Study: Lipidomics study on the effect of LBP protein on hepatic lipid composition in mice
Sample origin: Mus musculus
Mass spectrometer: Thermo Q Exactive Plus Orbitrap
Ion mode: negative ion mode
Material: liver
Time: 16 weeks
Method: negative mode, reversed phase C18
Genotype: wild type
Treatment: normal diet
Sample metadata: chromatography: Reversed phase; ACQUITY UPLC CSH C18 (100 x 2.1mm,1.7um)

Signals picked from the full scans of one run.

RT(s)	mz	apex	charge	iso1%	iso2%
1076	366.872	5.6e4	-	-	-
1078	231.003	4.7e4	-	-	-
1078	493.239	4.2e4	-	-	-
1078	433.834	3.8e4	-	-	-
1078	427.860	3.8e4	-	-	-
1078	292.771	3.5e4	-	-	-
1080	317.158	3.4e4	-	-	-
1080	406.815	3.4e4	-	-	-
1081	286.860	7.1e4	-	-	-
1081	554.114	5.8e4	-	-	-
1081	256.861	4.1e4	-	-	-
1081	379.080	3.5e4	-	-	-
1082	293.210	4.2e4	-	-	-
1082	209.925	3.6e4	-	-	-
1082	205.024	3.5e4	-	-	-
1082	424.831	3.5e4	-	-	-
1084	564.143	4.0e4	-	-	-
1085	292.043	4.1e4	-	-	-
1085	381.865	3.4e4	-	-	-
1086	485.345	1.8e5	-	-	-
1086	275.112	3.7e4	-	-	-
1086	262.136	3.2e4	-	-	-
1086	334.953	3.2e4	-	-	-
1086	556.812	3.2e4	-	-	-
1088	257.101	4.6e4	-	-	-
1088	331.174	3.7e4	-	-	-
1088	805.618	3.4e4	-	-	-
1089	265.849	6.2e4	-	-	-
1089	320.836	4.3e4	-	-	-
1089	327.252	3.9e4	-	-	-
1089	297.169	3.7e4	-	-	-
1089	269.138	3.5e4	-	-	-
1089	259.117	3.4e4	-	-	-
1089	405.265	3.3e4	-	-	-
1091	264.765	2.0e5	-	-	-
1091	1101.870	4.5e4	-	-	-
1091	415.833	4.2e4	-	-	-
1092	513.376	4.0e4	-	-	-
1092	311.184	3.2e4	-	-	-
1093	361.870	5.4e4	-	-	-
1093	472.333	4.0e4	-	-	-
1093	483.821	3.3e4	-	-	-
1095	278.827	4.8e4	3	45	-
1095	203.091	4.0e4	-	-	-
1095	273.132	4.0e4	-	-	-
1096	522.192	1.1e5	-	-	-
1096	1092.298	3.3e4	-	-	-
1097	552.117	7.3e4	-	-	-
1097	366.903	4.3e4	3	70	-
1097	223.837	4.2e4	-	-	-
1097	234.156	3.5e4	-	-	-
1097	404.894	3.4e4	-	-	-
1099	215.064	5.9e4	-	-	-
1099	410.810	4.7e4	-	-	-
1099	284.193	3.2e4	-	-	-
1100	299.873	4.7e4	-	-	-
1100	276.831	3.8e4	-	-	-
1100	257.055	3.3e4	-	-	-
1102	378.273	4.3e4	-	-	-
1102	523.194	3.7e4	-	-	-
1102	282.250	3.6e4	-	-	-
1103	221.841	1.9e5	-	-	-
1103	201.939	7.5e4	-	-	-
1103	329.231	5.2e4	-	-	-
1104	250.980	1.2e5	-	-	-
1104	488.825	4.6e4	-	-	-
1106	349.752	6.2e4	-	-	-
1106	229.179	4.1e4	-	-	-
1106	404.919	3.2e4	-	-	-
1107	255.820	2.5e5	-	-	-
1107	204.939	1.2e5	-	-	-
1107	332.016	3.2e4	-	-	-
1109	257.817	2.4e5	-	-	-
1109	403.262	7.4e4	-	-	-
1109	249.148	3.9e4	-	-	-
1110	214.952	6.0e4	-	-	-
1110	214.992	4.9e4	-	-	-
1110	269.839	3.8e4	-	-	-
1111	221.901	7.0e4	-	-	-
1111	203.939	5.7e4	-	-	-
1111	303.911	3.7e4	-	-	-
1113	269.174	5.5e4	-	-	-
1113	244.817	3.5e4	-	-	-
1114	527.355	4.3e4	-	-	-
1114	245.101	3.7e4	-	-	-
1114	439.782	3.6e4	-	-	-
1114	215.031	3.2e4	-	-	-
1115	230.047	4.1e4	-	-	-
1115	434.890	3.8e4	-	-	-
1115	677.973	3.4e4	-	-	-
1117	459.324	2.1e5	-	-	-
1117	584.041	1.9e5	-	-	-
1117	493.108	1.5e5	-	-	-
1117	213.013	1.0e5	-	-	-
1117	347.755	6.8e4	-	-	-
1117	436.818	6.7e4	-	-	-
1117	498.097	5.2e4	-	-	-
1117	257.937	4.4e4	-	-	-
1117	561.555	4.0e4	-	-	-
1117	985.629	3.8e4	-	-	-
1117	492.359	3.8e4	-	-	-
1117	292.771	3.5e4	-	-	-
1117	1094.297	3.4e4	-	-	-
1117	256.770	3.4e4	-	-	-
1117	313.878	3.3e4	-	-	-
1117	691.533	3.2e4	-	-	-
1118	201.800	7.6e4	-	-	-
1118	517.109	6.3e4	-	-	-
1118	391.092	5.9e4	-	-	-
1118	536.244	4.5e4	-	-	-
1118	564.144	4.2e4	-	-	-
1118	277.143	3.3e4	-	-	-
1119	350.123	1.2e5	-	-	-
1119	399.870	5.7e4	-	-	-
1119	596.161	4.6e4	-	-	-
1119	275.148	4.1e4	-	-	-
1119	386.930	3.3e4	-	-	-
1121	275.782	4.0e4	-	-	-
1121	513.340	3.7e4	-	-	-
1121	494.620	3.4e4	-	-	-
1121	381.063	3.2e4	-	-	-
1122	271.919	8.9e4	-	-	-
1122	485.814	4.8e4	-	-	-
1122	281.174	4.4e4	-	-	-
1122	246.852	3.6e4	-	-	-
1122	293.210	3.4e4	-	-	-
1124	323.104	2.0e5	-	-	-
1124	259.814	1.1e5	-	-	-
1124	242.174	9.9e4	-	-	-
1124	503.137	9.7e4	-	-	-
1125	496.099	2.3e5	-	-	-
1125	495.105	1.6e5	-	-	-
1125	745.480	1.4e5	-	-	-
1125	390.904	5.2e4	-	-	-
1125	325.182	5.0e4	-	-	-
1125	587.041	4.9e4	-	-	-
1125	364.940	4.6e4	-	-	-
1125	205.024	4.2e4	-	-	-
1125	939.625	3.7e4	-	-	-
1126	317.963	8.1e4	-	-	-
1126	406.815	3.8e4	-	-	-
1126	280.824	3.4e4	-	-	-
1128	341.920	1.0e5	-	-	-
1128	700.477	5.0e4	-	-	-
1128	257.937	4.0e4	-	-	-
1128	225.075	3.2e4	-	-	-
1129	346.880	1.5e5	-	-	-
1129	334.756	7.4e4	-	-	-
1129	369.904	3.3e4	-	-	-
1130	301.861	8.2e4	-	-	-
1130	346.708	3.9e4	-	-	-
1130	268.799	3.7e4	-	-	-
1130	203.091	3.4e4	-	-	-
1132	209.832	9.6e4	-	-	-
1132	514.160	8.5e4	1	31	-
1132	354.912	8.2e4	-	-	-
1132	348.876	7.4e4	-	-	-
1132	309.169	5.4e4	-	-	-
1132	391.799	4.9e4	-	-	-
1132	349.844	3.7e4	-	-	-
1132	1094.296	3.3e4	-	-	-
1133	281.948	6.6e4	-	-	-
1133	381.063	4.2e4	-	-	-
1133	349.943	4.0e4	-	-	-
1133	251.981	3.7e4	-	-	-
1133	317.158	3.2e4	-	-	-
1135	594.164	5.7e4	-	-	-
1135	242.820	5.1e4	-	-	-
1135	339.198	4.5e4	-	-	-
1135	324.108	4.3e4	-	-	-
1135	237.952	3.9e4	-	-	-
1135	204.979	3.9e4	-	-	-
1136	506.128	7.9e4	-	-	-
1136	456.811	3.3e4	-	-	-
1138	504.131	2.4e5	-	-	-
1138	344.883	1.6e5	-	-	-
1138	220.812	8.2e4	-	-	-
1138	218.815	8.0e4	-	-	-
1138	497.102	6.4e4	-	-	-
1138	266.966	5.7e4	-	-	-
1138	538.147	5.5e4	-	-	-
1138	628.086	3.8e4	-	-	-
1138	229.179	3.5e4	-	-	-
1139	313.836	6.0e4	-	-	-
1139	490.110	5.4e4	-	-	-
1139	585.044	5.2e4	-	-	-
1139	496.751	3.9e4	-	-	-
1140	515.112	6.8e4	-	-	-
1140	606.192	6.8e4	-	-	-
1140	215.024	6.5e4	-	-	-
1140	389.802	6.1e4	-	-	-
1140	299.000	4.1e4	-	-	-
1140	588.034	3.9e4	-	-	-
1142	297.867	2.5e5	-	-	-
1142	473.612	2.4e5	-	-	-
1142	254.773	2.2e5	-	-	-
1142	505.329	2.1e5	-	-	-
1142	586.038	1.5e5	-	-	-
1142	344.711	1.5e5	-	-	-
1142	291.739	1.3e5	-	-	-
1142	534.152	1.2e5	1	30	101
1142	402.686	1.0e5	-	-	-
1142	383.674	8.9e4	-	-	-
1142	309.893	8.1e4	-	-	-
1142	675.976	7.2e4	-	-	-
1142	310.751	6.9e4	-	-	-
1142	312.748	5.8e4	-	-	-
1142	377.684	5.1e4	-	-	-
1142	272.094	4.1e4	-	-	-
1142	230.047	3.3e4	-	-	-
1143	223.884	6.0e4	-	-	-
1143	388.927	5.1e4	-	-	-
1143	215.028	4.6e4	-	-	-
1143	410.810	4.1e4	-	-	-
1143	527.356	4.0e4	-	-	-
1143	256.234	3.6e4	-	-	-
1144	313.200	4.6e4	-	-	-
1144	311.167	4.1e4	-	-	-
1144	271.153	3.8e4	-	-	-
1146	217.106	4.8e4	-	-	-
1146	526.215	4.3e4	-	-	-
1146	369.905	3.8e4	-	-	-
1146	470.125	3.4e4	-	-	-
1147	214.989	4.0e4	-	-	-
1148	216.005	1.8e5	-	-	-
1148	415.039	1.7e5	-	-	-
1148	242.896	5.2e4	-	-	-
1148	334.954	4.0e4	-	-	-
1148	216.017	3.7e4	-	-	-
1148	418.069	3.6e4	-	-	-
1150	202.938	9.4e4	-	-	-
1150	255.195	4.5e4	-	-	-
1150	214.953	4.0e4	-	-	-
1150	553.835	3.7e4	-	-	-
1150	380.792	3.4e4	-	-	-
1150	574.174	3.4e4	-	-	-
1150	318.935	3.3e4	-	-	-
1151	299.864	2.2e5	-	-	-
1151	311.825	7.5e4	-	-	-
1151	352.851	6.0e4	-	-	-
1151	405.265	3.2e4	-	-	-
1153	438.815	6.0e4	-	-	-
1153	735.451	5.0e4	-	-	-
1153	469.619	4.8e4	-	-	-
1153	275.782	4.6e4	-	-	-
1153	247.808	3.8e4	-	-	-
1153	273.916	3.3e4	-	-	-
1154	264.028	1.9e5	-	-	-
1154	219.890	1.8e5	-	-	-
1154	512.163	1.4e5	1	33	-
1154	325.101	9.4e4	-	-	-
1154	299.770	6.0e4	-	-	-
1154	227.163	4.0e4	-	-	-
1154	285.132	3.2e4	-	-	-
1155	331.883	1.6e5	-	-	-
1155	241.945	1.5e5	-	-	-
1155	213.148	4.8e4	-	-	-
1155	252.914	3.6e4	-	-	-
1155	379.812	3.2e4	-	-	-
1157	537.152	5.1e4	-	-	-
1157	219.861	3.4e4	-	-	-
1157	203.091	3.2e4	-	-	-
1158	391.868	3.7e4	-	-	-
1158	288.899	3.5e4	-	-	-
1159	261.891	1.7e5	-	-	-
1159	214.992	5.0e4	-	-	-
1159	269.839	3.7e4	-	-	-
1159	346.708	3.4e4	-	-	-
1161	215.867	2.4e5	-	-	-
1161	263.888	1.1e5	-	-	-
1161	356.908	6.4e4	-	-	-
1161	233.913	4.4e4	-	-	-
1161	327.252	3.9e4	-	-	-
1161	415.106	3.8e4	-	-	-
1161	643.412	3.7e4	-	-	-
1161	253.143	3.3e4	-	-	-
1162	247.981	1.0e5	-	-	-
1162	334.136	6.4e4	-	-	-
1162	608.189	4.8e4	-	-	-
1162	327.953	4.7e4	-	-	-
1162	200.938	4.2e4	-	-	-
1162	371.795	3.9e4	-	-	-
1162	527.356	3.7e4	-	-	-
1162	359.971	3.2e4	-	-	-
1164	244.930	3.5e4	-	-	-
1165	221.887	1.7e5	-	-	-
1165	544.181	1.2e5	-	-	-
1165	378.795	4.6e4	-	-	-
1165	408.888	4.3e4	-	-	-
1165	436.646	3.8e4	-	-	-
1165	253.106	3.2e4	-	-	-
1166	298.853	2.3e5	-	-	-
1168	486.349	5.4e4	-	-	-
1168	312.868	4.4e4	-	-	-
1168	217.996	4.1e4	-	-	-
1168	225.148	4.1e4	-	-	-
1168	386.929	4.0e4	-	-	-
1169	321.854	1.4e5	-	-	-
1169	316.907	4.8e4	-	-	-
1169	257.937	3.6e4	-	-	-
1169	267.150	3.4e4	-	-	-
1172	317.924	5.8e4	-	-	-
1172	243.086	4.5e4	-	-	-
1172	574.174	3.5e4	-	-	-
1173	217.864	1.6e5	-	-	-
1173	301.039	4.6e4	-	-	-
1173	303.911	4.4e4	-	-	-
1173	310.903	3.9e4	-	-	-
1173	513.376	3.8e4	-	-	-
1173	366.903	3.4e4	-	-	-
1173	564.239	3.2e4	-	-	-
1175	396.958	4.4e4	-	-	-
1175	518.183	4.1e4	-	-	-
1175	483.821	3.7e4	-	-	-
1175	283.226	3.5e4	-	-	-
1175	275.148	3.3e4	-	-	-
1176	307.896	1.1e5	-	-	-
1176	505.134	7.6e4	-	-	-
1176	1090.301	3.7e4	-	-	-
1176	277.142	3.2e4	-	-	-
1177	205.986	5.1e4	-	-	-
1177	513.340	4.4e4	-	-	-
1177	244.817	3.6e4	-	-	-
1179	297.773	8.3e4	-	-	-
1179	271.153	3.7e4	-	-	-
1179	293.210	3.7e4	-	-	-
1180	355.935	5.6e4	-	-	-
1180	307.802	4.3e4	-	-	-
1180	564.145	3.5e4	-	-	-
1180	278.912	3.2e4	-	-	-
1181	303.143	4.0e4	-	-	-
1181	346.708	3.7e4	-	-	-
1181	269.138	3.6e4	-	-	-
1181	547.180	3.2e4	-	-	-
1183	499.828	9.0e4	-	-	-
1183	553.835	4.4e4	-	-	-
1183	398.652	3.9e4	-	-	-
1183	494.620	3.8e4	-	-	-
1183	472.333	3.7e4	-	-	-
1184	265.849	3.6e4	-	-	-
1184	262.136	3.3e4	-	-	-
1185	594.960	9.1e4	-	-	-
1185	488.825	5.0e4	-	-	-
1185	368.766	3.7e4	-	-	-
1185	618.218	3.5e4	-	-	-
1187	699.474	9.5e4	-	-	-
1187	460.327	8.2e4	-	-	-
1187	616.221	5.9e4	-	-	-
1187	276.831	3.6e4	-	-	-
1187	418.038	3.3e4	-	-	-
1188	308.906	5.3e4	-	-	-
1188	253.999	5.1e4	-	-	-
1188	313.822	4.9e4	-	-	-
1188	297.169	3.8e4	-	-	-
1188	324.108	3.7e4	-	-	-
1188	436.646	3.4e4	-	-	-
1190	231.916	1.9e5	-	-	-
1190	227.892	1.0e5	-	-	-
1190	215.067	6.0e4	-	-	-
1190	389.841	5.0e4	-	-	-
1190	236.927	4.9e4	-	-	-
1190	516.186	4.1e4	-	-	-
1190	590.180	3.9e4	-	-	-
1190	499.326	3.4e4	-	-	-
1190	267.122	3.4e4	-	-	-
1191	554.210	5.7e4	-	-	-
1191	459.078	4.5e4	-	-	-
1191	252.914	3.3e4	-	-	-
1191	219.064	3.2e4	-	-	-
1192	323.851	5.3e4	-	-	-
1192	230.898	5.1e4	-	-	-
1192	320.836	4.7e4	-	-	-
1192	985.629	3.3e4	-	-	-
1194	545.184	4.3e4	-	-	-
1194	381.956	3.4e4	-	-	-
1195	446.781	3.6e4	-	-	-
1196	214.950	5.5e4	-	-	-
1196	254.815	3.6e4	-	-	-
1198	272.094	3.8e4	-	-	-
1198	537.093	3.6e4	-	-	-
1198	253.179	3.2e4	-	-	-
1199	288.857	5.8e4	-	-	-
1199	331.174	3.9e4	-	-	-
1199	292.771	3.7e4	-	-	-
1200	544.963	6.6e4	-	-	-
1200	587.236	4.8e4	-	-	-
1200	283.776	3.6e4	-	-	-
1200	313.878	3.5e4	-	-	-
1202	313.864	2.5e5	-	-	-
1202	644.956	8.6e4	-	-	-
1202	546.178	7.8e4	-	-	-
1202	746.483	7.8e4	-	-	-
1202	206.941	5.7e4	-	-	-
1202	253.808	4.4e4	-	-	-
1202	362.733	3.4e4	-	-	-
1202	275.112	3.3e4	-	-	-
1202	276.831	3.2e4	-	-	-
1203	420.838	6.8e4	-	-	-
1203	527.065	4.4e4	-	-	-
1203	276.050	3.3e4	-	-	-
